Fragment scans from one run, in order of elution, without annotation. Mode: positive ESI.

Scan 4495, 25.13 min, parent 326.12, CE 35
• 119.024 [2]
• 161.005 [1]
• 162.906 [1]
• 212.212 [2]
• 215.056 [6]
• 221.885 [1]
• 229.250 [2]
• 232.947 [1]
• 234.268 [2]
• 236.125 [3]
• 239.884 [1]
• 268.240 [22]
• 269.224 [100]
• 270.178 [8]
• 272.269 [1]
• 282.335 [4]
• 290.075 [6]
• 307.263 [2]
• 308.277 [15]

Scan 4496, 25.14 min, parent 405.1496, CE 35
• 351.157 [2]
• 369.150 [14]
• 385.033 [4]
• 387.234 [100]

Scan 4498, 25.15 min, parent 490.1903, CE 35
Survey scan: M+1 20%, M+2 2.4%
• 310.076 [4]
• 311.134 [3]
• 312.194 [5]
• 408.277 [1]
• 446.388 [1]
• 456.176 [7]
• 472.101 [4]
• 473.305 [19]
• 474.250 [100]

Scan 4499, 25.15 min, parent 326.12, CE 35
• 128.084 [1]
• 136.056 [5]
• 146.000 [3]
• 162.968 [2]
• 164.004 [19]
• 166.158 [7]
• 182.039 [2]
• 186.003 [4]
• 186.954 [5]
• 193.940 [3]
• 205.963 [2]
• 213.959 [4]
• 219.044 [2]
• 220.931 [2]
• 233.258 [6]
• 236.060 [18]
• 245.867 [3]
• 264.083 [3]
• 269.176 [100]
• 272.252 [15]
• 273.045 [1]
• 281.331 [4]
• 287.943 [4]
• 289.869 [82]
• 291.273 [6]
• 298.294 [4]
• 308.139 [24]

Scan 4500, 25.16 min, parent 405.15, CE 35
• 351.226 [2]
• 369.113 [15]
• 385.048 [5]
• 387.261 [100]

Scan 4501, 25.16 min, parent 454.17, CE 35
• 166.053 [100]
• 202.142 [2]
• 252.980 [2]
• 271.270 [12]
• 273.163 [3]
• 274.243 [4]
• 288.730 [12]
• 307.302 [1]
• 327.976 [7]
• 344.075 [4]
• 347.758 [2]
• 352.059 [2]
• 363.429 [1]
• 364.191 [2]
• 365.376 [2]
• 369.120 [1]
• 370.061 [3]
• 394.393 [2]
• 406.206 [2]
• 408.026 [1]
• 410.481 [2]
• 417.962 [7]
• 427.106 [3]
• 430.437 [1]
• 435.191 [7]
• 436.123 [16]
• 437.053 [2]

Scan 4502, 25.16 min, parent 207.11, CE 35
• 88.984 [12]
• 95.122 [2]
• 105.123 [5]
• 109.079 [3]
• 110.856 [2]
• 120.891 [1]
• 125.143 [1]
• 132.949 [35]
• 140.044 [2]
• 145.093 [28]
• 146.867 [18]
• 147.853 [2]
• 148.892 [4]
• 151.038 [100]
• 152.887 [2]
• 161.060 [33]
• 162.974 [5]
• 165.056 [9]
• 176.990 [12]
• 179.152 [27]
• 186.169 [1]
• 189.064 [77]
• 190.081 [2]
• 197.896 [13]

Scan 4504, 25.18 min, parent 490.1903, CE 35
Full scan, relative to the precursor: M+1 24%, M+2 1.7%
• 166.007 [2]
• 310.212 [11]
• 328.116 [2]
• 454.250 [6]
• 472.216 [100]

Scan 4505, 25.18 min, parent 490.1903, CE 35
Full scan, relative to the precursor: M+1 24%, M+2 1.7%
• 166.065 [2]
• 310.136 [5]
• 311.215 [5]
• 312.303 [5]
• 329.081 [2]
• 330.249 [2]
• 455.322 [2]
• 456.316 [6]
• 472.296 [5]
• 473.241 [46]
• 474.202 [100]

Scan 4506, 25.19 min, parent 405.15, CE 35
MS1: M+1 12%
• 315.131 [2]
• 351.320 [1]
• 369.230 [14]
• 385.132 [5]
• 387.123 [100]

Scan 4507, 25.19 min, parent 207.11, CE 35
• 88.972 [10]
• 94.976 [2]
• 96.858 [4]
• 107.042 [2]
• 114.072 [3]
• 118.920 [6]
• 123.114 [3]
• 128.050 [1]
• 132.958 [33]
• 135.001 [8]
• 136.999 [6]
• 139.036 [4]
• 140.898 [4]
• 144.956 [35]
• 146.911 [3]
• 150.992 [92]
• 158.948 [4]
• 161.026 [11]
• 162.975 [2]
• 164.967 [13]
• 169.063 [7]
• 171.176 [9]
• 177.025 [6]
• 179.068 [26]
• 179.907 [2]
• 186.144 [3]
• 189.065 [100]
• 198.112 [6]

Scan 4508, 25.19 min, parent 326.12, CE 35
• 126.856 [2]
• 153.952 [1]
• 176.107 [4]
• 209.824 [2]
• 212.903 [10]
• 215.255 [3]
• 228.017 [5]
• 229.959 [1]
• 232.924 [7]
• 235.915 [10]
• 251.272 [9]
• 253.895 [3]
• 263.995 [2]
• 268.206 [40]
• 269.132 [100]
• 270.254 [41]
• 272.015 [12]
• 280.274 [7]
• 288.079 [3]
• 289.868 [42]
• 290.717 [3]
• 294.206 [1]
• 296.994 [4]
• 297.976 [8]
• 306.368 [4]
• 308.206 [92]
• 309.189 [1]
• 316.991 [12]

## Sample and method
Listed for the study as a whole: food metagenome, blank sample
MS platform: LTQ-FT (Thermo Fisher Scientific)
Sample: food: Honey; organism: food metagenome
Title: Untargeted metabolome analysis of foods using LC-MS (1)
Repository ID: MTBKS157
